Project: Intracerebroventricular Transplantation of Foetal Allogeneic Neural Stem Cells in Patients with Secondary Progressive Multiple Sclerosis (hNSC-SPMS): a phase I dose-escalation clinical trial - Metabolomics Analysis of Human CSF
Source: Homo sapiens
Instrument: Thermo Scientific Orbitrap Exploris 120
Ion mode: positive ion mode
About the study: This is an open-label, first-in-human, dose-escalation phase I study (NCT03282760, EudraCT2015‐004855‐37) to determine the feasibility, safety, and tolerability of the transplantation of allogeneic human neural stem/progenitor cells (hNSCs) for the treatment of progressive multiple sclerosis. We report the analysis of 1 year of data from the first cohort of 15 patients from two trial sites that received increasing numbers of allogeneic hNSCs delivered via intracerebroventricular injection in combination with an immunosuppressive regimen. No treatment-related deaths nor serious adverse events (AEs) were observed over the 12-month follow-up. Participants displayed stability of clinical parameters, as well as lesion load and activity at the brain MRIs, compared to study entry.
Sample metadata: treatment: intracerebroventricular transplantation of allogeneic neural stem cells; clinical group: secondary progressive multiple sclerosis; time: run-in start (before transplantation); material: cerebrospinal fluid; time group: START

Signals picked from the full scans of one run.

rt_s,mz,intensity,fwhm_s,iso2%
3,155.9936,1.1e5,8,-
3,178.9749,1.1e5,8,-
3,200.9957,1.0e5,6,-
3,125.9643,7.4e4,8,-
3,67.9959,5.3e4,7,-
3,125.5296,4.9e4,4,-
4,180.9898,3.9e5,8,-
4,100.0141,3.7e5,30,-
4,183.9856,1.7e5,7,-
4,86.0064,1.4e5,4,-
4,264.8729,8.2e4,4,-
4,259.0286,5.7e4,9,-
4,127.9722,5.5e4,9,-
4,741.1961,4.6e4,6,-
4,143.9590,2.0e5,12,-
4,140.9618,1.6e5,9,-
4,105.0164,1.4e5,3,-
4,181.9882,1.2e5,8,-
4,172.0055,1.2e5,8,-
4,331.9155,1.1e5,9,-
4,285.8936,9.9e4,4,-
4,306.8947,6.2e4,3,-
4,133.0496,5.4e4,4,-
4,448.1173,5.2e4,3,-
4,173.9848,5.1e4,11,-
4,100.9320,4.6e4,8,-
4,139.9633,4.7e5,8,-
4,107.0199,2.6e5,4,-
4,157.9738,1.9e5,8,-
4,101.0118,1.4e5,4,-
4,114.9672,1.3e5,7,-
4,113.0295,7.8e4,9,-
4,89.0022,6.3e4,2,-
4,191.0012,5.9e4,8,-
4,333.5475,4.6e4,2,-
5,181.9958,6.7e4,2,-
5,115.0173,6.3e4,9,-
5,163.9838,4.9e4,9,-
5,109.5242,4.6e4,5,-
5,290.9129,4.2e4,4,-
5,132.9754,4.2e4,4,-
5,247.9433,6.5e4,9,-
5,303.9211,4.3e4,7,-
5,102.1279,1.1e5,11,-
5,149.9880,9.3e4,3,-
5,78.5003,6.0e4,5,-
5,141.9833,4.3e4,25,-
5,221.9848,4.2e4,7,-
5,522.1360,4.1e4,2,-
5,153.1274,4.0e4,2,-
5,170.9611,4.3e4,1,-
6,111.5302,5.7e4,8,-
6,73.0647,4.7e4,4,-
6,118.0294,4.8e4,7,-
6,112.5197,1.0e5,2,-
6,141.0146,5.1e4,6,-
6,191.9621,4.4e4,2,-
6,484.8280,4.3e4,16,-
6,111.0442,3.9e4,8,-
6,115.9642,3.1e5,30,-
6,87.5058,6.7e4,4,-
6,114.0167,5.9e4,2,-
6,538.1503,4.0e4,2,-
7,183.1016,5.6e4,15,-
7,87.0918,4.3e4,5,-
7,95.0857,4.3e4,2,-
7,165.9829,9.1e4,11,-
7,467.8015,1.1e5,14,-
7,199.1692,4.0e4,3,-
8,119.0295,9.5e4,4,-
8,485.8121,7.1e4,19,-
8,318.9078,4.3e4,10,-
9,313.2374,4.2e4,29,-
9,151.0754,4.2e4,27,-
9,338.3418,5.2e4,7,-
9,112.5198,7.6e4,4,-
9,181.9959,6.3e4,6,-
9,89.0022,4.8e4,6,-
10,101.0118,1.1e5,5,-
10,74.0601,4.3e4,6,-
10,390.1117,4.0e4,13,-
11,68.9935,3.0e5,1,-
11,98.0603,4.3e4,12,-
11,114.0272,4.2e4,4,-
11,169.1223,4.0e4,25,-
11,466.8174,6.3e4,13,-
11,174.9567,4.2e4,30,-
11,109.1014,4.0e4,30,-
11,139.0755,4.6e4,12,-
12,79.4979,4.4e4,6,-
12,68.9935,4.4e5,4,-
12,101.0117,1.1e5,2,-
12,119.0294,7.0e4,3,-
13,110.0602,4.7e4,19,-
13,87.5057,5.2e4,5,-
13,156.1019,4.7e4,30,-
15,83.0388,4.1e4,7,-
16,119.0295,7.9e4,2,-
16,227.9828,4.5e4,21,-
16,122.0683,4.5e4,25,-
